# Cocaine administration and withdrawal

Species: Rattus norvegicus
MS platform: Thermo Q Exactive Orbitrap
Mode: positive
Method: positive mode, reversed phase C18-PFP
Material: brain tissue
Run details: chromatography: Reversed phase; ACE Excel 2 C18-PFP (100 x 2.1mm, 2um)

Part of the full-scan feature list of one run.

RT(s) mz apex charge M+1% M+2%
339 564.5 6.0e4 - - -
339 825.7 5.6e4 - - -
339 565.4 5.6e4 - - -
339 341.1 5.6e4 - - -
339 547.4 4.8e4 - - -
339 782.5 4.6e4 - - -
339 754.6 4.1e4 - - -
339 703.3 4.0e4 - - -
339 783.6 3.8e4 - - -
339 566.5 3.5e4 - - -
339 644.6 2.7e4 - - -
339 559.4 2.6e4 - - -
339 907.8 2.5e4 - - -
340 562.6 5.3e4 - - -
340 800.6 5.1e4 - - -
340 752.4 4.5e4 - - -
340 460.4 4.3e4 - - -
340 751.4 4.2e4 - - -
340 904.8 3.9e4 - - -
340 567.4 3.9e4 - - -
340 533.5 3.1e4 1 41 -
340 647.5 3.0e4 - - -
340 554.1 2.7e4 - - -
340 648.5 9.4e4 - - -
340 345.1 8.8e4 - - -
340 718.3 8.6e4 1 61 -
340 344.3 8.4e4 - - -
340 708.3 7.6e4 - - -
340 336.6 6.0e4 - - -
340 713.4 6.0e4 1 73 -
340 710.3 5.9e4 1 49 -
340 342.2 4.6e4 - - -
340 655.7 3.6e4 - - -
340 464.7 3.4e4 - - -
340 687.5 3.3e4 - - -
340 478.6 3.2e4 - - -
340 255.2 3.1e4 - - -
340 553.4 3.1e4 - - -
340 864.7 2.8e4 - - -
340 895.8 2.5e4 - - -
341 689.4 8.2e4 - - -
341 881.7 5.5e4 - - -
341 707.5 5.5e4 - - -
341 733.5 3.4e4 - - -
341 717.6 3.2e4 - - -
341 712.4 2.9e4 - - -
341 766.7 2.5e4 - - -
341 850.6 2.4e4 - - -
341 267.3 2.4e4 - - -
341 331.2 8.9e4 - - -
341 664.3 7.9e4 - - -
341 887.6 4.6e4 1 63 -
341 702.8 3.3e4 - - -
341 413.3 3.1e4 - - -
341 951.7 2.9e4 - - -
341 631.3 2.6e4 - - -
341 361.3 7.3e4 - - -
341 662.9 7.1e4 - - -
341 683.1 4.8e4 1 70 -
341 432.6 4.7e4 - - -
341 654.1 3.8e4 - - -
341 283.2 3.5e4 - - -
341 976.8 3.2e4 1 83 -
341 880.5 3.1e4 - - -
341 679.1 3.0e4 - - -
341 656.3 2.9e4 - - -
341 514.1 2.9e4 - - -
341 682.2 2.8e4 - - -
341 645.8 2.5e4 - - -
342 896.5 7.8e4 - - -
342 872.5 3.4e4 - - -
342 424.2 4.7e4 - - -
342 429.4 4.7e4 - - -
342 903.9 4.0e4 - - -
342 470.2 3.4e4 - - -
342 882.6 2.6e4 1 58 -
343 504.3 2.9e4 - - -
343 727.7 2.5e4 - - -
343 749.1 2.4e4 - - -
343 733.3 1.1e5 - - -
343 339.3 1.0e5 1 24 -
343 616.3 8.2e4 - - -
343 281.2 6.4e4 - - -
343 615.2 6.1e4 - - -
343 303.3 5.2e4 - - -
343 298.2 4.9e4 - - -
343 878.7 4.9e4 - - -
343 732.5 4.3e4 - - -
343 889.5 4.2e4 1 77 -
343 452.5 3.8e4 - - -
343 703.6 3.2e4 - - -
343 490.6 3.0e4 - - -
343 693.2 2.8e4 - - -
343 583.4 2.7e4 - - -
343 944.6 2.6e4 - - -
343 928.3 2.5e4 - - -
343 823.5 2.5e4 - - -
343 902.8 3.9e4 - - -
343 366.5 3.6e4 - - -
343 389.2 3.6e4 - - -
